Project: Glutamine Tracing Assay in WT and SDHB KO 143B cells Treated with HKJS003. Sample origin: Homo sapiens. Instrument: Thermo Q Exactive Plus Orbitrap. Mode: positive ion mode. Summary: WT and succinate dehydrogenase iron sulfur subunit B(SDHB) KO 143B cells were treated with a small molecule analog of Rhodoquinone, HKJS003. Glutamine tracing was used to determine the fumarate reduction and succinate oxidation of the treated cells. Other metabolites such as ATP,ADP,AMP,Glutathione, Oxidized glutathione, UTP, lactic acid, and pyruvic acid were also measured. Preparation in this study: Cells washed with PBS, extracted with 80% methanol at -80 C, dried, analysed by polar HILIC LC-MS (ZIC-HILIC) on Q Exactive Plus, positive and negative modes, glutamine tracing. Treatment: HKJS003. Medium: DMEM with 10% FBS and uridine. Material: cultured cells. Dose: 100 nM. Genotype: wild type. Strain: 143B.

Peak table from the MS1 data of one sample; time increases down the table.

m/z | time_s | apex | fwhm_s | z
308.115 | 470 | 1.2e5 | 7 | -
217.067 | 470 | 1.1e5 | 10 | -
199.015 | 470 | 1.0e5 | 14 | -
295.044 | 470 | 1.0e5 | 9 | -
109.102 | 470 | 7.7e4 | 22 | -
179.037 | 470 | 7.3e4 | 6 | -
307.026 | 470 | 7.0e4 | 11 | -
474.256 | 470 | 6.5e4 | 7 | -
458.066 | 470 | 6.2e4 | 7 | -
438.079 | 470 | 6.1e4 | 6 | -
272.999 | 470 | 5.8e4 | 9 | -
555.130 | 470 | 5.5e4 | 6 | -
375.117 | 470 | 5.4e4 | 13 | -
202.144 | 470 | 4.4e4 | 14 | -
521.180 | 470 | 4.3e4 | 7 | -
214.012 | 472 | 2.9e5 | 13 | -
176.092 | 472 | 2.9e5 | 16 | -
196.064 | 472 | 2.2e5 | 9 | -
98.061 | 472 | 1.7e5 | 10 | -
180.062 | 472 | 1.7e5 | 19 | -
436.084 | 472 | 1.4e5 | 10 | -
173.041 | 472 | 1.3e5 | 10 | -
216.008 | 472 | 1.2e5 | 10 | -
171.096 | 472 | 8.4e4 | 16 | -
253.013 | 472 | 8.4e4 | 10 | -
295.151 | 472 | 7.2e4 | 9 | -
215.010 | 472 | 6.5e4 | 6 | -
275.104 | 472 | 6.5e4 | 11 | -
396.129 | 472 | 6.4e4 | 7 | -
139.087 | 472 | 6.3e4 | 22 | -
119.086 | 472 | 5.7e4 | 64 | -
85.029 | 472 | 5.3e4 | 6 | -
138.066 | 473 | 2.6e5 | 9 | -
219.134 | 473 | 2.5e5 | 10 | -
401.214 | 473 | 2.1e5 | 13 | -
121.063 | 473 | 1.6e5 | 10 | -
351.069 | 473 | 1.3e5 | 9 | -
666.132 | 473 | 1.3e5 | 10 | -
140.986 | 473 | 1.3e5 | 14 | -
206.991 | 473 | 1.1e5 | 10 | -
373.208 | 473 | 9.2e4 | 7 | -
156.150 | 473 | 5.9e4 | 71 | -
233.063 | 473 | 5.9e4 | 11 | -
205.086 | 473 | 5.2e4 | 10 | -
178.059 | 475 | 3.4e5 | 7 | -
309.129 | 475 | 2.0e5 | 9 | -
284.080 | 475 | 1.9e5 | 16 | -
141.139 | 475 | 1.6e5 | 53 | -
157.074 | 475 | 1.5e5 | 9 | -
375.199 | 475 | 1.1e5 | 9 | -
158.081 | 475 | 1.1e5 | 13 | -
125.082 | 475 | 9.2e4 | 176 | -
167.154 | 475 | 8.7e4 | 24 | -
82.066 | 475 | 6.0e4 | 7 | -
369.224 | 475 | 5.9e4 | 6 | -
399.137 | 476 | 4.0e5 | 7 | -
468.142 | 476 | 3.1e5 | 14 | -
421.132 | 476 | 2.6e5 | 6 | -
112.087 | 476 | 1.6e5 | 21 | -
157.989 | 476 | 1.5e5 | 29 | -
93.045 | 476 | 7.1e4 | 9 | -
140.126 | 478 | 1.8e5 | 36 | -
656.243 | 478 | 1.8e5 | 6 | -
165.051 | 478 | 1.4e5 | 10 | -
124.041 | 478 | 1.0e5 | 17 | -
158.986 | 478 | 9.2e4 | 10 | -
408.637 | 479 | 3.1e5 | 7 | -
156.991 | 479 | 2.3e5 | 23 | -
343.164 | 479 | 1.9e5 | 20 | -
748.283 | 479 | 1.7e5 | 7 | -
203.223 | 479 | 1.6e5 | 20 | -
277.084 | 480 | 2.2e5 | 7 | -
545.181 | 480 | 1.2e5 | 7 | -
463.181 | 482 | 4.3e5 | 9 | 2
405.635 | 482 | 2.3e5 | 9 | -
668.264 | 482 | 2.1e5 | 6 | -
98.983 | 482 | 8.3e4 | 9 | -
261.604 | 483 | 4.3e5 | 11 | -
537.697 | 483 | 4.1e5 | 6 | -
112.112 | 483 | 2.7e5 | 65 | -
131.082 | 483 | 2.1e5 | 13 | -
263.146 | 483 | 1.9e5 | 14 | -
71.073 | 483 | 1.6e5 | 10 | -
98.984 | 483 | 1.5e5 | 13 | -
398.646 | 485 | 3.0e5 | 11 | -
166.027 | 485 | 1.9e5 | 13 | -
87.079 | 485 | 1.6e5 | 13 | -
132.062 | 486 | 4.2e5 | 11 | -
258.068 | 486 | 4.0e5 | 10 | -
485.177 | 486 | 3.5e5 | 6 | -
132.090 | 486 | 3.3e5 | 11 | -
132.126 | 486 | 3.1e5 | 13 | -
132.098 | 486 | 2.5e5 | 11 | -
445.163 | 486 | 2.4e5 | 23 | -
684.194 | 486 | 2.3e5 | 7 | 1
140.011 | 486 | 1.9e5 | 13 | -
88.113 | 486 | 1.2e5 | 108 | -
523.199 | 488 | 4.2e5 | 11 | -
230.186 | 488 | 3.2e5 | 11 | -
98.985 | 488 | 2.6e5 | 10 | -
469.198 | 489 | 3.8e5 | 17 | -
258.242 | 489 | 2.7e5 | 13 | -
258.168 | 489 | 2.3e5 | 13 | -
75.057 | 489 | 1.6e5 | 31 | -
116.107 | 490 | 3.2e5 | 70 | -
128.018 | 490 | 3.1e5 | 17 | -
258.071 | 490 | 2.8e5 | 13 | -
146.980 | 490 | 2.4e5 | 34 | -
225.131 | 490 | 2.0e5 | 16 | -
257.974 | 490 | 1.9e5 | 6 | -
90.063 | 493 | 2.5e5 | 8 | -
89.068 | 493 | 1.6e5 | 17 | -
229.118 | 495 | 4.3e5 | 11 | -
106.082 | 495 | 2.0e5 | 11 | -
167.049 | 496 | 4.5e5 | 13 | -
118.053 | 496 | 4.5e5 | 13 | -
217.083 | 496 | 4.4e5 | 16 | -
101.071 | 496 | 4.4e5 | 18 | -
148.074 | 496 | 4.1e5 | 14 | -
129.139 | 496 | 3.7e5 | 46 | -
73.790 | 496 | 2.7e5 | 10 | -
178.088 | 496 | 2.0e5 | 13 | -
152.087 | 497 | 3.8e5 | 14 | -
87.049 | 497 | 3.8e5 | 14 | -
106.075 | 497 | 3.1e5 | 16 | -
152.093 | 497 | 2.7e5 | 8 | -
166.086 | 497 | 2.6e5 | 30 | -
125.108 | 497 | 1.8e5 | 23 | -
272.172 | 499 | 3.5e5 | 37 | -
73.790 | 499 | 2.5e5 | 8 | -
90.063 | 499 | 2.5e5 | 10 | -
97.108 | 499 | 2.1e5 | 14 | -
75.057 | 499 | 2.0e5 | 23 | -
120.081 | 499 | 2.0e5 | 31 | -
89.061 | 500 | 3.0e5 | 11 | -
89.068 | 500 | 3.0e5 | 7 | -
112.071 | 500 | 2.8e5 | 14 | -
365.175 | 500 | 2.8e5 | 16 | -
135.055 | 500 | 2.6e5 | 16 | -
154.061 | 502 | 2.2e5 | 9 | -
252.031 | 502 | 1.4e5 | 7 | -
329.137 | 504 | 3.8e5 | 20 | -
686.099 | 504 | 3.2e5 | 16 | -
169.058 | 504 | 2.8e5 | 10 | -
169.986 | 504 | 2.7e5 | 8 | -
175.066 | 504 | 2.7e5 | 20 | -
329.149 | 504 | 2.1e5 | 9 | -
482.217 | 504 | 1.8e5 | 8 | -
91.030 | 504 | 1.1e5 | 27 | -
131.118 | 504 | 9.2e4 | 21 | -
250.051 | 506 | 3.8e5 | 9 | -
244.166 | 507 | 3.6e5 | 33 | -
365.105 | 507 | 2.3e5 | 9 | -
217.070 | 507 | 1.7e5 | 9 | -
212.053 | 507 | 1.6e5 | 7 | -
91.071 | 507 | 1.4e5 | 30 | -
351.118 | 507 | 1.2e5 | 6 | -
203.223 | 507 | 1.2e5 | 16 | -
199.015 | 507 | 9.3e4 | 17 | -
98.061 | 507 | 5.8e4 | 16 | -
190.071 | 509 | 4.2e5 | 10 | -
129.139 | 509 | 3.2e5 | 16 | -
178.059 | 509 | 1.9e5 | 7 | -
117.066 | 509 | 1.9e5 | 10 | -
329.193 | 509 | 1.4e5 | 13 | -
298.957 | 509 | 1.4e5 | 14 | -
89.068 | 509 | 6.1e4 | 6 | -
209.033 | 509 | 6.1e4 | 9 | -
246.181 | 510 | 2.3e5 | 13 | -
74.099 | 510 | 1.4e5 | 11 | -
372.319 | 510 | 1.1e5 | 20 | -
163.054 | 510 | 1.1e5 | 7 | -
546.178 | 510 | 6.2e4 | 7 | -
111.044 | 510 | 5.7e4 | 13 | -
164.120 | 510 | 5.3e4 | 7 | -
101.108 | 512 | 4.0e5 | 84 | -
267.098 | 512 | 2.1e5 | 10 | -
357.072 | 512 | 1.5e5 | 9 | -
416.373 | 512 | 1.4e5 | 26 | -
124.041 | 512 | 1.4e5 | 13 | -
156.991 | 512 | 1.3e5 | 26 | -
72.045 | 512 | 1.1e5 | 14 | -
120.045 | 512 | 1.1e5 | 10 | -
358.068 | 512 | 9.7e4 | 9 | -
106.087 | 512 | 8.3e4 | 10 | -
323.145 | 512 | 6.0e4 | 10 | -
178.036 | 512 | 3.8e4 | 9 | -
643.172 | 513 | 1.7e5 | 14 | -
338.082 | 513 | 1.1e5 | 13 | -
758.221 | 513 | 1.0e5 | 10 | -
155.081 | 513 | 9.1e4 | 6 | -
183.149 | 513 | 8.5e4 | 13 | -
301.187 | 513 | 8.4e4 | 10 | -
428.275 | 513 | 8.3e4 | 11 | -
142.134 | 513 | 7.9e4 | 17 | -
120.102 | 513 | 7.4e4 | 9 | -
91.053 | 513 | 7.4e4 | 13 | -
156.102 | 513 | 5.7e4 | 6 | -
103.052 | 513 | 5.1e4 | 7 | -
153.071 | 514 | 4.4e5 | 4 | -
